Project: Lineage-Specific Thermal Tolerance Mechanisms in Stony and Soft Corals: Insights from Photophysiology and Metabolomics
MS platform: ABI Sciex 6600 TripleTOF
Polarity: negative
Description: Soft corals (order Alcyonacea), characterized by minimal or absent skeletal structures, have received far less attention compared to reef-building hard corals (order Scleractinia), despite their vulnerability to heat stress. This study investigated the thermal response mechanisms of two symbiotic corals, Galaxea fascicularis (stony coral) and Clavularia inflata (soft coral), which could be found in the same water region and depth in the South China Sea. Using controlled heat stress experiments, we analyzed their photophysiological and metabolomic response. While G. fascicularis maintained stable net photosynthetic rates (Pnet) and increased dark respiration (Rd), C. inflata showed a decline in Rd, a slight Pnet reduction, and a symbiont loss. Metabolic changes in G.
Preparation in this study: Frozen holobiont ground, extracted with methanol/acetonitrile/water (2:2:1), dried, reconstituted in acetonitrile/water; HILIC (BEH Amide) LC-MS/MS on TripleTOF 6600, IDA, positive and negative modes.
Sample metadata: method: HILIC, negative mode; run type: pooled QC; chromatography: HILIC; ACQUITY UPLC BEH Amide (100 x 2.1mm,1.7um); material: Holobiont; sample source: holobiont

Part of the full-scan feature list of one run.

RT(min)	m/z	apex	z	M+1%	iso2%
2.65	893.490	6.5e3	-	-	-
2.65	186.039	4.6e3	-	-	-
2.65	124.991	3.5e3	-	-	-
2.65	676.136	3.1e3	-	-	-
2.65	204.049	2.9e3	-	-	-
2.65	273.995	2.3e3	-	-	-
2.65	554.341	2.2e3	-	-	-
2.65	476.184	2.2e3	-	-	-
2.66	1023.499	1.6e4	1	62	-
2.66	895.510	1.4e4	1	46	-
2.66	648.455	1.3e4	-	-	-
2.66	325.199	9.1e3	-	-	-
2.66	377.264	7.1e3	-	-	-
2.66	271.998	6.6e3	-	-	-
2.66	623.170	6.3e3	-	-	-
2.66	433.180	4.3e3	-	-	-
2.66	136.890	4.3e3	-	-	-
2.66	401.099	4.2e3	-	-	-
2.66	159.904	3.7e3	-	-	-
2.66	141.001	3.4e3	-	-	-
2.66	138.985	2.5e3	-	-	-
2.67	337.120	8.0e3	-	-	-
2.67	981.492	5.2e3	1	47	-
2.67	450.147	2.9e3	-	-	-
2.67	800.527	2.4e3	-	-	-
2.68	155.910	1.8e4	-	-	-
2.68	144.869	1.6e4	-	-	-
2.68	157.907	1.5e4	-	-	-
2.68	405.093	1.2e4	1	20	-
2.68	212.055	1.0e4	-	-	-
2.68	174.040	9.6e3	-	-	-
2.68	871.513	7.8e3	-	-	-
2.68	499.014	7.1e3	-	-	-
2.68	182.932	6.3e3	-	-	-
2.68	530.140	6.3e3	-	-	-
2.68	148.862	6.0e3	-	-	-
2.68	621.171	5.2e3	-	-	-
2.68	413.168	4.3e3	-	-	-
2.68	658.377	3.8e3	-	-	-
2.68	276.930	3.8e3	-	-	-
2.68	356.121	3.1e3	-	-	-
2.68	313.983	3.0e3	-	-	-
2.68	269.111	2.9e3	-	-	-
2.68	869.497	2.8e3	-	-	-
2.68	314.904	2.6e3	-	-	-
2.68	611.235	2.4e3	-	-	-
2.68	540.361	2.3e3	-	-	-
2.68	217.027	2.3e3	-	-	-
2.68	255.017	2.3e3	-	-	-
2.68	311.049	2.2e3	-	-	-
2.69	999.499	4.0e4	1	59	59
2.69	1009.519	2.5e4	1	52	55
2.69	393.200	1.6e4	-	-	-
2.69	198.953	1.5e4	-	-	-
2.69	258.920	1.5e4	-	-	-
2.69	997.489	1.0e4	1	53	-
2.69	1007.505	7.3e3	1	54	-
2.69	312.907	6.6e3	-	-	-
2.69	300.037	6.5e3	-	-	-
2.69	501.013	6.1e3	1	27	30
2.69	353.230	5.2e3	-	-	-
2.69	257.925	4.9e3	-	-	-
2.69	330.916	4.0e3	-	-	-
2.69	325.099	4.0e3	1	31	-
2.69	197.957	3.9e3	-	-	-
2.69	525.219	3.7e3	-	-	-
2.69	219.070	3.7e3	-	-	-
2.69	424.972	2.9e3	-	-	-
2.69	311.986	2.7e3	-	-	-
2.69	184.931	2.7e3	-	-	-
2.69	973.530	2.6e3	-	-	-
2.69	380.903	2.6e3	-	-	-
2.69	423.979	2.5e3	-	-	-
2.69	486.031	2.4e3	-	-	-
2.69	230.065	2.4e3	-	-	-
2.69	601.263	2.3e3	-	-	-
2.69	259.011	2.1e3	-	-	-
2.70	241.081	2.3e4	-	-	-
2.70	620.422	1.4e4	1	31	-
2.70	197.092	1.1e4	-	-	-
2.70	558.326	8.0e3	-	-	-
2.70	223.071	7.0e3	-	-	-
2.70	650.470	4.2e3	-	-	-
2.70	213.087	4.0e3	-	-	-
2.70	517.321	3.9e3	-	-	-
2.70	305.071	3.3e3	-	-	-
2.70	279.089	2.9e3	-	-	-
2.70	680.183	2.4e3	-	-	-
2.70	316.066	2.3e3	-	-	-
2.71	830.582	1.3e4	1	49	-
2.71	197.091	7.1e3	-	-	-
2.71	614.336	6.3e3	-	-	-
2.71	790.185	6.3e3	1	49	-
2.71	579.252	6.0e3	-	-	-
2.71	977.512	4.1e3	-	-	-
2.71	700.462	3.4e3	-	-	-
2.71	681.180	3.4e3	1	53	-
2.71	975.499	2.7e3	1	53	-
2.71	828.565	2.7e3	-	-	-
2.71	372.174	2.6e3	-	-	-
2.71	343.035	2.5e3	-	-	-
2.72	135.031	3.6e4	1	11	-
2.72	146.866	1.7e4	-	-	-
2.72	131.889	1.6e4	-	-	-
2.72	129.892	1.5e4	-	-	-
2.72	387.084	1.1e4	1	19	-
2.72	577.238	7.2e3	1	30	-
2.72	309.132	6.8e3	-	-	-
2.72	297.995	6.4e3	1	24	48
2.72	339.179	6.1e3	-	-	-
2.72	240.026	6.1e3	-	-	-
2.72	341.062	4.9e3	-	-	-
2.72	403.055	4.2e3	-	-	-
2.72	254.006	3.6e3	-	-	-
2.72	498.164	3.6e3	-	-	-
2.72	302.926	3.5e3	-	-	-
2.72	252.941	3.2e3	-	-	-
2.72	595.244	3.1e3	-	-	-
2.72	259.920	2.9e3	-	-	-
2.72	371.033	2.9e3	-	-	-
2.72	156.910	2.9e3	-	-	-
2.72	406.042	2.7e3	-	-	-
2.72	197.063	2.6e3	-	-	-
2.72	318.998	2.6e3	-	-	-
2.72	177.039	2.5e3	-	-	-
2.72	333.972	2.5e3	-	-	-
2.72	419.111	2.2e3	-	-	-
2.72	266.926	2.1e3	-	-	-
2.74	772.197	3.0e4	1	60	70
2.74	613.229	2.2e4	1	38	56
2.74	653.198	1.9e4	1	36	17
2.74	983.504	1.4e4	1	52	60
2.74	467.247	8.7e3	-	-	-
2.74	553.514	5.1e3	-	-	-
2.74	246.136	4.8e3	-	-	-
2.74	665.180	3.9e3	-	-	-
2.74	503.220	3.1e3	-	-	-
2.74	709.145	2.5e3	-	-	-
2.74	622.437	2.2e3	-	-	-
2.75	786.176	2.2e4	1	57	71
2.75	802.552	1.5e4	1	45	26
2.75	366.128	9.7e3	-	-	-
2.75	468.063	7.7e3	-	-	-
2.75	575.248	5.2e3	-	-	-
2.75	882.592	4.8e3	-	-	-
2.75	470.061	3.9e3	-	-	-
2.75	832.592	3.9e3	1	49	-
2.75	750.199	3.1e3	-	-	-
2.75	796.243	2.6e3	-	-	-
2.76	208.119	1.6e4	-	-	-
2.76	553.264	1.5e4	1	32	-
2.76	607.368	1.0e4	1	33	-
2.76	454.077	9.9e3	-	-	-
2.76	452.079	9.5e3	-	-	-
2.76	303.136	5.5e3	1	20	-
2.76	539.104	4.6e3	-	-	-
2.76	600.336	4.0e3	-	-	-
2.76	616.222	3.6e3	-	-	-
2.76	284.122	2.4e3	-	-	-
2.76	544.156	2.3e3	-	-	-
2.77	530.140	8.7e3	1	29	-
2.77	589.357	5.8e3	1	48	-
2.77	307.090	5.8e3	-	-	-
2.77	433.180	4.9e3	-	-	-
2.77	270.108	3.4e3	-	-	-
2.77	275.066	2.8e3	-	-	-
2.77	694.127	2.4e3	-	-	-
2.77	692.126	2.1e3	-	-	-
2.78	393.109	8.0e3	-	-	-
2.78	323.081	5.7e3	-	-	-
2.78	469.156	4.7e3	1	36	-
2.78	433.134	4.6e3	-	-	-
2.78	198.033	4.4e3	-	-	-
2.78	676.144	3.6e3	-	-	-
2.78	373.100	2.5e3	-	-	-
2.78	501.182	2.5e3	-	-	-
2.78	670.183	2.2e3	-	-	-
2.78	154.933	2.2e3	-	-	-
2.79	527.249	3.9e4	1	30	11
2.79	398.194	2.0e4	1	32	-
2.79	236.091	7.9e3	-	-	-
2.79	363.980	6.4e3	-	-	-
2.79	579.336	5.5e3	-	-	-
2.79	621.173	3.4e3	-	-	-
2.79	506.130	3.4e3	-	-	-
2.79	365.979	3.0e3	-	-	-
2.79	381.085	3.0e3	-	-	-
2.79	367.059	2.6e3	-	-	-
2.79	364.209	2.4e3	-	-	-
2.79	716.173	2.2e3	-	-	-
2.81	702.453	1.1e4	1	43	-
2.81	434.299	3.7e3	-	-	-
2.82	658.165	2.9e4	1	64	64
2.82	628.415	6.3e3	1	48	-
2.82	673.130	4.0e3	-	-	-
2.82	738.357	3.6e3	-	-	-
2.82	682.209	3.3e3	-	-	-
2.82	774.329	3.0e3	-	-	-
2.82	244.081	3.0e3	-	-	-
2.82	736.365	2.8e3	-	-	-
